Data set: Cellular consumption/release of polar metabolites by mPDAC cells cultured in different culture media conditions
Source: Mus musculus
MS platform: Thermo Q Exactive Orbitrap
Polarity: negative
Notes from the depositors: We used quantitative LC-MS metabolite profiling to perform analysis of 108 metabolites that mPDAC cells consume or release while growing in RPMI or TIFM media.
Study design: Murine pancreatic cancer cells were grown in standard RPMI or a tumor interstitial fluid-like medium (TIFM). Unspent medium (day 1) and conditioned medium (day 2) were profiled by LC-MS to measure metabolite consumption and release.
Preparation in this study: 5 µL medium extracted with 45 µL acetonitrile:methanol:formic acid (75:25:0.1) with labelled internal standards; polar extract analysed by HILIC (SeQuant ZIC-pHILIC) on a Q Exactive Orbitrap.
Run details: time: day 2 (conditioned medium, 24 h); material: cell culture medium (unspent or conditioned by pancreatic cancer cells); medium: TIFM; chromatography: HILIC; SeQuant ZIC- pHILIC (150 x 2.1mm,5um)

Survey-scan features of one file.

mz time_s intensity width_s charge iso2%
272.974 365 4.6e4 11 - -
436.953 365 3.3e4 8 - -
80.141 365 3.0e4 5 - -
291.998 366 2.1e5 11 - -
130.093 366 1.3e5 8 - -
336.901 366 9.9e4 40 - -
369.976 366 8.9e4 11 - -
103.016 366 7.6e4 15 - -
96.986 366 6.0e4 12 - -
207.079 366 4.6e4 12 - -
443.948 366 4.2e4 8 - -
304.055 368 2.6e5 12 - -
187.034 368 2.4e5 9 - -
159.489 368 2.0e5 16 - -
96.978 368 1.9e5 191 - -
637.945 368 1.6e5 7 - -
289.988 368 1.6e5 11 - -
444.944 368 1.5e5 14 - -
865.182 368 1.0e5 9 - -
294.399 368 8.8e4 19 - -
210.014 368 8.5e4 21 - -
237.007 368 8.3e4 5 - -
92.471 368 7.6e4 12 - -
262.991 368 7.3e4 8 - -
264.923 368 6.9e4 6 - -
152.924 368 6.8e4 18 - -
266.128 368 6.4e4 8 - -
160.544 368 6.0e4 8 - -
250.849 368 5.9e4 6 - -
188.052 368 5.7e4 8 - -
104.414 368 5.5e4 7 - -
121.884 368 5.0e4 6 - -
78.090 368 4.6e4 5 - -
72.391 368 4.6e4 11 - -
72.690 368 3.9e4 20 - -
132.036 369 1.4e5 19 - -
89.003 369 1.4e5 6 - -
89.045 369 1.1e5 19 - -
117.020 369 8.3e4 14 - -
159.430 369 7.9e4 22 - -
188.416 369 7.6e4 12 - -
232.613 369 6.6e4 15 - -
384.524 369 6.5e4 20 - -
144.137 369 5.8e4 18 - -
320.558 369 5.5e4 14 - -
115.041 369 5.5e4 9 - -
85.205 369 5.3e4 12 - -
128.692 369 4.9e4 22 - -
125.903 369 4.6e4 8 - -
298.916 370 1.0e5 19 - -
423.941 370 1.0e5 12 - -
136.108 370 9.7e4 14 - -
334.960 370 9.2e4 8 - -
350.361 370 8.5e4 15 - -
149.316 370 7.0e4 16 - -
119.312 370 5.5e4 20 - -
115.970 370 5.4e4 11 - -
74.217 370 5.3e4 9 - -
74.230 370 3.8e4 9 - -
306.060 371 2.3e5 14 - -
136.042 371 1.3e5 20 - -
71.014 371 1.0e5 18 - -
159.548 371 9.0e4 18 - -
340.989 371 7.4e4 12 - -
668.121 371 7.4e4 11 - -
261.034 371 7.3e4 14 - -
436.949 371 6.7e4 14 - -
166.959 371 6.4e4 26 - -
115.980 371 6.3e4 13 - -
168.752 371 6.2e4 19 - -
117.035 371 5.7e4 18 - -
687.969 371 5.4e4 11 - -
173.091 371 5.1e4 21 - -
113.227 371 4.8e4 19 - -
227.529 371 4.6e4 22 - -
329.088 371 4.3e4 13 - -
118.032 372 2.1e5 19 - -
423.930 372 1.9e5 9 - -
637.962 372 1.6e5 9 - -
334.952 372 1.1e5 7 - -
523.383 372 9.9e4 16 - -
131.086 372 8.6e4 13 - -
138.031 372 7.1e4 11 - -
214.020 372 6.6e4 20 - -
184.705 372 6.4e4 19 - -
75.478 372 6.0e4 15 - -
85.202 372 5.8e4 7 - -
165.602 372 5.7e4 18 - -
205.875 372 5.7e4 19 - -
245.160 372 5.7e4 18 - -
256.238 372 5.7e4 35 - -
638.233 372 5.2e4 18 - -
137.987 372 4.9e4 11 - -
130.102 372 4.8e4 13 - -
115.603 372 4.8e4 14 - -
82.637 372 4.7e4 12 - -
312.355 372 4.7e4 14 - -
176.458 372 4.4e4 15 - -
193.000 373 2.0e5 21 - -
114.025 373 1.9e5 19 - -
258.923 373 8.7e4 46 - -
250.852 373 7.5e4 16 - -
188.419 373 7.5e4 9 - -
216.294 373 6.8e4 14 - -
192.244 373 6.4e4 18 - -
109.795 373 6.1e4 16 - -
237.872 373 6.1e4 15 - -
162.539 373 5.8e4 18 - -
79.106 373 5.6e4 19 - -
172.020 373 5.4e4 11 - -
74.236 373 5.3e4 11 - -
109.239 373 5.0e4 19 - -
360.117 373 4.9e4 23 - -
121.235 373 4.9e4 14 - -
182.068 375 1.4e5 11 - -
89.003 375 1.3e5 12 - -
662.393 375 8.9e4 11 - -
216.297 375 6.8e4 20 - -
158.589 375 5.2e4 18 - -
150.205 375 4.4e4 12 - -
74.844 375 3.9e4 21 - -
89.037 376 2.6e5 8 - -
92.027 376 2.0e5 13 - -
159.492 376 1.1e5 11 - -
187.019 376 1.0e5 13 - -
865.161 376 9.8e4 18 - -
662.406 376 9.5e4 13 - -
170.041 376 8.7e4 20 - -
294.404 376 7.5e4 16 - -
129.018 376 6.8e4 15 - -
167.033 376 5.9e4 14 - -
129.057 376 5.9e4 45 - -
541.275 376 5.3e4 20 - -
74.224 376 5.0e4 8 - -
92.039 377 1.4e5 6 - -
586.766 377 7.5e4 18 - -
211.733 377 6.5e4 18 - -
256.742 377 6.4e4 19 - -
136.086 377 6.3e4 20 - -
166.990 377 6.2e4 8 - -
506.354 377 5.8e4 18 - -
167.054 377 5.4e4 12 - -
188.432 377 4.7e4 8 - -
87.010 378 2.0e5 20 - -
159.486 378 1.2e5 9 - -
586.755 378 4.4e4 9 - -
78.090 378 3.6e4 9 - -
637.949 379 9.9e4 6 - -
94.051 379 7.0e4 9 - -
159.550 379 5.1e4 9 - -
192.003 380 5.0e4 11 - -
80.966 380 4.3e4 8 - -
247.065 382 1.9e5 12 - -
89.039 382 1.6e5 20 - -
92.470 382 4.3e4 7 - -
115.005 382 4.3e4 9 - -
343.902 382 3.9e4 8 - -
167.060 382 2.8e4 9 - -
201.636 382 2.7e4 8 - -
101.982 383 4.4e4 13 - -
295.923 383 4.1e4 18 - -
141.925 383 4.0e4 9 - -
161.915 383 3.7e4 12 - -
148.971 383 3.0e4 9 - -
209.951 384 1.3e5 7 - -
160.099 384 9.9e4 15 - -
391.911 384 2.9e4 14 - -
264.111 385 1.3e5 18 - -
158.120 385 8.5e4 14 - -
124.985 385 7.6e4 17 - -
204.089 385 7.6e4 14 - -
277.966 385 4.5e4 15 - -
273.885 385 4.1e4 12 - -
246.069 385 3.3e4 11 - -
348.094 385 2.9e4 12 - -
147.964 385 2.4e4 7 - -
334.960 386 2.8e4 8 - -
233.976 386 2.4e4 11 - -
202.110 388 9.7e4 17 - -
237.952 389 2.2e5 24 - -
212.043 389 1.1e5 33 - -
192.913 389 4.6e4 15 - -
284.270 389 3.1e4 43 - -
220.121 389 2.1e4 10 - -
165.080 390 2.1e4 18 - -
156.068 390 2.0e4 7 - -
157.978 391 4.5e4 24 - -
128.998 391 2.4e4 40 - -
297.920 391 2.1e4 11 - -
115.005 392 3.6e4 18 - -
137.025 392 2.0e4 30 - -
637.928 395 2.9e4 8 - -
136.108 397 9.4e4 17 - -
300.123 397 6.3e4 15 - -
304.055 397 6.0e4 14 - -
94.984 397 4.4e4 24 - -
131.086 397 3.7e4 13 - -
184.970 397 2.9e4 50 - -
91.041 397 2.6e4 34 - -
94.973 397 2.2e4 37 - -
334.987 397 2.0e4 8 - -
76.971 398 1.7e5 50 - -
221.014 398 8.3e4 11 - -
134.083 398 4.7e4 15 - -
423.966 398 3.5e4 8 - -
91.032 398 3.0e4 8 - -
140.720 398 2.2e4 6 - -
86.000 398 2.1e4 7 - -
77.015 399 7.2e4 15 - -
88.041 399 2.0e4 20 - -
120.618 399 2.0e4 8 - -
152.004 401 1.1e5 26 - -
169.100 401 9.1e4 26 - -
247.071 401 5.7e4 8 - -
388.144 401 2.7e4 11 - -
284.039 401 2.3e4 14 - -
212.061 401 2.1e4 12 - -
330.072 402 1.2e5 15 1 -
334.060 402 7.7e4 14 - -
384.156 402 5.3e4 10 - -
122.969 402 4.3e4 55 - -
105.003 402 3.5e4 25 - -
351.059 402 2.3e4 18 - -
553.740 402 2.2e4 8 - -
226.077 402 2.1e4 12 - -
166.083 403 7.8e4 25 - -
183.969 403 6.5e4 49 - -
289.058 403 3.2e4 15 - -
196.049 403 2.1e4 27 - -
139.020 404 9.5e4 13 - -
94.978 404 5.0e4 32 - -
159.484 404 4.1e4 12 - -
244.967 404 3.7e4 37 - -
270.067 404 3.2e4 17 - -
139.027 404 3.0e4 19 - -
134.974 404 2.0e4 32 - -
253.021 405 3.7e4 19 - -
104.004 405 2.1e4 26 - -
330.999 407 6.8e4 20 - -
159.068 407 2.0e4 26 - -
126.906 408 1.5e5 19 - -
247.065 408 6.8e4 5 - -
118.993 408 4.3e4 53 - -
85.030 408 4.1e4 45 - -
865.167 408 2.1e4 6 - -
100.041 408 2.0e4 21 - -
411.093 409 5.8e4 23 - -
133.058 409 3.7e4 6 - -
131.058 410 3.2e4 12 - -
199.002 410 3.1e4 40 - -
307.087 410 3.0e4 8 - -
399.989 410 2.2e4 20 - -
408.977 410 2.2e4 8 - -
74.025 410 2.1e4 29 - -
116.036 411 1.4e5 26 - -
128.031 411 1.0e5 11 - -
358.041 411 9.1e4 19 1 -
278.090 411 8.2e4 20 - -
153.062 411 4.3e4 20 - -
131.036 411 4.3e4 50 - -
244.034 411 3.9e4 17 - -
553.705 411 2.6e4 8 - -
260.102 411 2.6e4 11 - -
151.064 411 2.5e4 8 - -
175.043 411 2.3e4 33 - -
242.105 411 2.3e4 14 - -
138.972 412 2.8e4 45 - -
188.038 412 2.8e4 10 - -
125.901 412 2.4e4 32 - -
191.021 414 1.8e5 49 1 -
187.044 414 1.6e5 5 - -
190.054 414 7.4e4 5 - -
423.932 414 4.7e4 7 - -
113.025 414 4.4e4 20 - -
113.000 414 3.4e4 38 - -
334.962 414 2.5e4 10 - -
86.000 414 2.3e4 21 - -
377.051 415 4.8e4 17 - -
225.066 415 4.5e4 17 - -
283.107 415 4.3e4 23 - -
128.054 415 2.5e4 11 - -
178.967 415 2.2e4 15 - -
94.993 415 2.2e4 10 - -
239.061 415 2.0e4 20 - -
191.033 416 3.6e4 19 - -
137.988 416 2.5e4 23 - -
299.071 416 2.4e4 14 - -
115.922 416 2.1e4 29 - -
196.905 417 8.1e4 76 - -
233.926 417 2.2e4 26 - -
328.978 418 1.2e5 33 - -
140.084 418 5.7e4 26 - -
423.964 418 3.8e4 7 - -
121.005 418 3.4e4 24 - -
164.985 418 2.8e4 86 - -
133.068 420 4.3e4 20 - -
330.864 420 2.0e4 18 - -
128.031 421 1.9e5 30 - -
233.976 421 2.5e4 17 - -
339.203 421 2.4e4 27 - -
187.044 422 1.0e5 6 - -
94.985 422 4.1e4 10 - -
340.993 422 2.3e4 13 - -
228.934 422 2.3e4 25 - -
275.938 422 2.2e4 39 - -
310.904 423 3.7e4 25 - -
380.909 423 2.1e4 24 - -
485.137 423 2.0e4 11 - -
133.046 424 5.9e4 24 - -
195.053 424 4.2e4 12 - -
290.896 424 2.1e4 26 - -
128.050 426 9.4e4 15 - -
309.016 426 8.0e4 32 - -
423.942 426 4.5e4 23 - -
256.126 426 2.4e4 18 - -
205.875 426 2.1e4 13 - -
131.011 427 5.3e4 26 - -
380.981 427 4.4e4 32 - -
306.016 427 4.4e4 35 - -
553.711 427 3.6e4 7 - -
334.961 427 3.5e4 8 - -
361.970 427 3.3e4 35 - -
381.978 427 3.3e4 12 - -
255.983 427 2.7e4 20 - -
406.956 427 2.5e4 32 - -
188.417 428 3.3e4 8 - -
85.200 428 2.0e4 12 - -
190.011 429 4.9e4 24 - -
128.057 429 4.6e4 19 - -
289.095 429 3.8e4 12 - -
865.177 429 3.3e4 26 - -
385.997 429 3.1e4 18 - -
115.004 429 3.0e4 24 - -
250.041 429 2.9e4 20 - -
125.902 429 2.1e4 25 - -
379.981 430 2.5e5 35 - -
160.028 430 1.6e5 30 - -
217.036 430 3.2e4 23 - -
261.093 430 2.8e4 11 - -
196.912 430 2.5e4 67 - -
334.947 430 2.5e4 6 - -
294.400 430 2.2e4 26 - -
271.321 430 2.0e4 36 - -
85.181 430 2.0e4 14 - -
304.007 432 5.8e4 30 - -
155.035 432 5.4e4 25 - -
212.019 432 4.6e4 17 - -
136.041 432 3.4e4 19 - -
154.089 432 3.2e4 62 - -
159.544 432 2.6e4 42 - -
211.734 432 2.5e4 20 - -
350.131 432 2.2e4 13 - -
267.113 433 1.7e5 14 - -
308.019 433 1.3e5 32 1 -
284.079 433 1.1e5 14 - -
279.062 433 1.0e5 17 - -
288.086 433 1.0e5 12 - -
134.050 433 8.7e4 23 - -
201.115 433 8.1e4 35 - -
354.145 433 6.9e4 14 - -
143.917 433 5.8e4 50 - -
637.945 433 4.9e4 20 - -
115.034 433 4.5e4 23 - -
232.979 433 4.5e4 18 - -
137.992 433 4.4e4 8 - -
350.359 433 3.6e4 33 - -
753.653 433 3.5e4 19 - -
218.006 433 3.4e4 21 - -
74.198 433 2.9e4 7 - -
108.008 433 2.7e4 24 - -
457.959 433 2.3e4 41 - -
146.692 433 2.1e4 10 - -
327.999 433 2.0e4 19 - -
129.033 434 1.8e5 18 - -
150.018 434 1.3e5 20 - -
227.962 434 1.1e5 25 - -
159.488 434 6.4e4 14 - -
93.009 434 5.4e4 11 - -
637.939 434 5.1e4 19 - -
586.759 434 3.0e4 30 - -
85.189 434 2.2e4 14 - -
287.175 434 2.2e4 23 - -
174.042 434 2.1e4 12 - -
303.003 435 2.4e5 35 - -
304.000 435 1.7e5 36 - -
349.128 435 1.1e5 14 - -
229.042 435 6.8e4 29 - -
123.298 435 3.5e4 31 - -
662.407 435 3.1e4 8 - -
115.922 435 2.3e4 29 - -
119.947 435 2.1e4 20 - -
237.872 435 2.0e4 50 - -
128.051 436 1.5e5 11 - -
297.000 436 1.2e5 35 - -
133.058 436 1.1e5 26 - -
196.024 436 8.0e4 20 - -
133.068 436 6.5e4 6 - -
128.017 436 6.2e4 18 - -
133.039 436 5.2e4 19 - -
79.031 436 5.2e4 26 - -
